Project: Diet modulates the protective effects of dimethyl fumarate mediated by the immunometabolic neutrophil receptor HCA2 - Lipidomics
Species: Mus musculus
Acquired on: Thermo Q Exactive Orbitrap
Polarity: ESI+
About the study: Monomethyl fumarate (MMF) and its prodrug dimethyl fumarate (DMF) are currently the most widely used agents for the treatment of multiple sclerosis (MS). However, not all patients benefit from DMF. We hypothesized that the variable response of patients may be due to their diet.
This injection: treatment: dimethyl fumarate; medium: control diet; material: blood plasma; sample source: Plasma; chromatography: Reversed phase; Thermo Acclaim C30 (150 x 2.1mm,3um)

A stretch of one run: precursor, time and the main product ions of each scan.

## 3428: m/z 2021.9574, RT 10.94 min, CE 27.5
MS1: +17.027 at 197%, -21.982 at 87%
649.5200 : 100 | 184.0742 : 45 | 832.5827 : 45 | 773.5151 : 36 | 650.5223 : 18 | 146.9819 : 15 | 198.0899 : 12 | 627.5386 : 11 |
833.5891 : 10 | 1267.5833 : 9

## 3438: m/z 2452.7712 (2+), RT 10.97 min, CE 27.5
832.5856 : 100 | 649.5189 : 92 | 773.5118 : 65 | 833.5890 : 24 | 650.5223 : 19 | 774.5162 : 14 | 1642.1770 : 8 | 627.5380 : 6 |
1643.1820 : 5 | 824.6200 : 4

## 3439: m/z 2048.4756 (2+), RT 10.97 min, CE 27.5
649.5188 : 100 | 832.5853 : 85 | 773.5116 : 64 | 650.5222 : 40 | 833.5887 : 38 | 774.5148 : 26 | 834.5930 : 7 | 627.5366 : 7 |
651.5243 : 6 | 775.5184 : 4

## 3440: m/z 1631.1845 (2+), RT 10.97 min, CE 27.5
649.5188 : 100 | 832.5851 : 67 | 773.5112 : 59 | 650.5219 : 42 | 833.5877 : 37 | 810.6055 : 31 | 774.5143 : 27 | 811.6065 : 13 |
526.3289 : 13 | 627.5393 : 9

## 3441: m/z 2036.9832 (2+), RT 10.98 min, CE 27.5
649.5187 : 100 | 832.5852 : 91 | 773.5116 : 60 | 833.5890 : 37 | 650.5219 : 36 | 810.6021 : 27 | 774.5150 : 26 | 811.6128 : 8 |
834.5886 : 8 | 808.5851 : 8

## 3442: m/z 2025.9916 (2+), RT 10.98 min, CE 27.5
810.6032 : 100 | 811.6064 : 36 | 832.5849 : 25 | 649.5206 : 19 | 1620.1981 : 17 | 650.5231 : 16 | 833.5881 : 14 | 773.5113 : 13 |
1621.2100 : 12 | 774.5181 : 10

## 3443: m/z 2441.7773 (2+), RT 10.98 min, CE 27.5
832.5857 : 100 | 649.5191 : 94 | 773.5125 : 71 | 833.5890 : 49 | 650.5219 : 37 | 774.5156 : 29 | 810.5997 : 16 | 808.5812 : 15 |
834.5933 : 10 | 627.5369 : 9

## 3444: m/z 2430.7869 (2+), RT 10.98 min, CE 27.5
810.6021 : 100 | 649.5184 : 58 | 832.5860 : 48 | 833.5889 : 45 | 650.5206 : 43 | 773.5109 : 41 | 774.5142 : 28 | 811.6074 : 24 |
1620.1979 : 23 | 834.5936 : 20

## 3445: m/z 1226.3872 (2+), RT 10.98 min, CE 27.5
184.0740 : 100 | 649.5192 : 57 | 650.5233 : 26 | 832.5840 : 25 | 773.5143 : 22 | 810.6046 : 12 | 774.5199 : 11 | 833.5783 : 11 |
808.5900 : 5 | 526.3323 : 5

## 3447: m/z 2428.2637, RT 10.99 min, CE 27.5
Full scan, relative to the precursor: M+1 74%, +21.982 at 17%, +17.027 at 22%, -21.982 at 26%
649.5187 : 100 | 773.5123 : 44 | 832.5847 : 42 | 650.5233 : 33 | 184.0740 : 18 | 833.5861 : 15 | 774.5162 : 12 | 599.5017 : 11 |
198.0891 : 8 | 782.5711 : 8

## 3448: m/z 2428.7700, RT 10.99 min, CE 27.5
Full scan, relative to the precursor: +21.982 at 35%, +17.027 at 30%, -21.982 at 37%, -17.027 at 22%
649.5186 : 100 | 832.5845 : 43 | 650.5230 : 43 | 773.5117 : 42 | 184.0738 : 22 | 833.5876 : 22 | 774.5152 : 20 | 198.0893 : 10 |
599.5015 : 9 | 627.5329 : 9

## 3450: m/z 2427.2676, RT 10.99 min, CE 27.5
649.5187 : 100 | 832.5871 : 40 | 184.0737 : 37 | 773.5155 : 37 | 650.5256 : 27 | 774.5132 : 15 | 833.5801 : 11 | 599.5060 : 10 |
198.0889 : 9 | 782.5693 : 8

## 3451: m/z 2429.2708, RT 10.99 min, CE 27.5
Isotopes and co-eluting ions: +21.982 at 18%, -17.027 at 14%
649.5191 : 100 | 773.5109 : 45 | 650.5222 : 44 | 832.5859 : 43 | 184.0740 : 26 | 774.5149 : 21 | 833.5892 : 19 | 198.0894 : 13 |
651.5248 : 12 | 627.5314 : 9

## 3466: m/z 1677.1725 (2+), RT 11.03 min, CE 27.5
649.5189 : 100 | 832.5854 : 90 | 773.5115 : 71 | 650.5242 : 43 | 833.5908 : 39 | 774.5177 : 26 | 627.5383 : 11 | 651.5297 : 7 |
507.4185 : 4 | 628.5501 : 4

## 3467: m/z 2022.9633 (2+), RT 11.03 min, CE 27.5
649.5182 : 100 | 832.5862 : 86 | 773.5121 : 54 | 650.5242 : 33 | 833.5888 : 28 | 774.5114 : 22 | 782.5698 : 19 | 599.5068 : 11 |
723.4946 : 10 | 783.5745 : 7

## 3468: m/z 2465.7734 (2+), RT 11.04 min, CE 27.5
832.5844 : 100 | 649.5178 : 82 | 773.5138 : 69 | 833.5916 : 42 | 650.5214 : 32 | 774.5167 : 26 | 675.5362 : 12 | 627.5430 : 10 |
624.8455 : 9 | 773.6461 : 9

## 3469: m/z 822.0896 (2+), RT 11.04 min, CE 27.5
184.0739 : 100 | 185.0775 : 12 | 526.3314 : 3 | 124.9998 : 3 | 626.9418 : 2 | 656.8000 : 2 | 651.9719 : 2 | 297.2874 : 2 |
313.5085 : 1 | 262.0295 : 1

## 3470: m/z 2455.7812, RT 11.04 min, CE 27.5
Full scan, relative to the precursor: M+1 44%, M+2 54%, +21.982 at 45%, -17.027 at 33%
649.5190 : 100 | 650.5226 : 66 | 832.5846 : 40 | 773.5124 : 39 | 184.0741 : 33 | 774.5133 : 31 | 833.5899 : 28 | 651.5284 : 25 |
775.5238 : 16 | 834.5910 : 14

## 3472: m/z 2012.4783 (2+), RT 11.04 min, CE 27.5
649.5200 : 100 | 832.5834 : 95 | 773.5131 : 63 | 650.5234 : 59 | 833.5931 : 46 | 774.5109 : 30 | 834.5954 : 17 | 651.5251 : 15 |
810.5995 : 12 | 808.5946 : 11

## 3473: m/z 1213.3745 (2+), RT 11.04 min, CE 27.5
649.5194 : 100 | 650.5204 : 47 | 773.5051 : 43 | 832.5836 : 43 | 833.5886 : 38 | 599.5039 : 28 | 774.5060 : 24 | 782.5754 : 20 |
723.4971 : 18 | 724.5000 : 17

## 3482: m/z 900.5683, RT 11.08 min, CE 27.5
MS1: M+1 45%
649.5191 : 100 | 146.9822 : 56 | 773.5127 : 30 | 86.0967 : 27 | 832.5851 : 18 | 627.5325 : 8 | 341.3067 : 8 | 91.9531 : 7 |
649.4104 : 4 | 489.2402 : 4

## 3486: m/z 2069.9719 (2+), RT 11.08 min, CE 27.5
832.5823 : 100 | 649.5195 : 65 | 773.5036 : 50 | 808.5863 : 39 | 625.5200 : 34 | 833.5897 : 30 | 749.5112 : 22 | 650.5201 : 19 |
626.5223 : 16 | 750.5185 : 15

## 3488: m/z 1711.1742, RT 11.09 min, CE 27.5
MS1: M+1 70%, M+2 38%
649.5225 : 100 | 773.5118 : 73 | 146.9816 : 52 | 1186.3914 : 40 | 708.7805 : 38 | 650.5192 : 37 | 668.7899 : 34 | 463.4540 : 32 |
708.4903 : 32 | 331.2323 : 32

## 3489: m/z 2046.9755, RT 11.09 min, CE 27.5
625.5176 : 100 | 649.5174 : 87 | 146.9821 : 63 | 808.5847 : 60 | 749.5091 : 53 | 832.5891 : 48 | 650.5228 : 47 | 773.5096 : 44 |
626.5208 : 39 | 809.5834 : 34

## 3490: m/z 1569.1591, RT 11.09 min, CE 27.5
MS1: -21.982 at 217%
184.0739 : 100 | 146.9817 : 19 | 599.5038 : 11 | 625.5212 : 10 | 626.5268 : 6 | 1340.2983 : 6 | 577.5220 : 6 | 1560.2996 : 6 |
198.0889 : 5 | 600.5076 : 5

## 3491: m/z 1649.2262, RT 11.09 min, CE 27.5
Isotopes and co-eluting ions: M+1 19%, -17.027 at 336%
184.0738 : 100 | 185.0769 : 11 | 146.9822 : 9 | 749.5140 : 8 | 650.5293 : 7 | 1379.1578 : 6 | 198.0896 : 5 | 618.0074 : 5 |
694.0135 : 5 | 647.4807 : 5

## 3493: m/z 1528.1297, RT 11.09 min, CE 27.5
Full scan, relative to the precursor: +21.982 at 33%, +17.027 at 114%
184.0741 : 100 | 507.3951 : 8 | 833.1707 : 7 | 711.3365 : 7 | 1452.3550 : 7 | 308.9428 : 7 | 627.8253 : 6 | 135.3224 : 6 |
533.2326 : 6 | 112.8951 : 5

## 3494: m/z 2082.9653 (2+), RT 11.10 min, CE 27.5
2010.4011 : 100 | 1330.0753 : 100 | 809.5891 : 92 | 1724.7158 : 85 | 930.5889 : 79 | 995.8251 : 77 | 802.4935 : 72 | 649.5193 : 72 |
368.3036 : 64

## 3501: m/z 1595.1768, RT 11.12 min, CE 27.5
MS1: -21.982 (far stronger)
625.5186 : 100 | 146.9822 : 65 | 626.5217 : 52 | 184.0739 : 50 | 749.5117 : 50 | 808.5851 : 43 | 809.5878 : 27 | 603.5369 : 26 |
750.5158 : 26 | 604.5400 : 16

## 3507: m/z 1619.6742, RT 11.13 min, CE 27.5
184.0739 : 100 | 649.5172 : 61 | 146.9823 : 61 | 625.5170 : 56 | 650.5247 : 42 | 626.5224 : 38 | 808.5824 : 23 | 773.5121 : 20 |
750.5157 : 19 | 774.5130 : 19
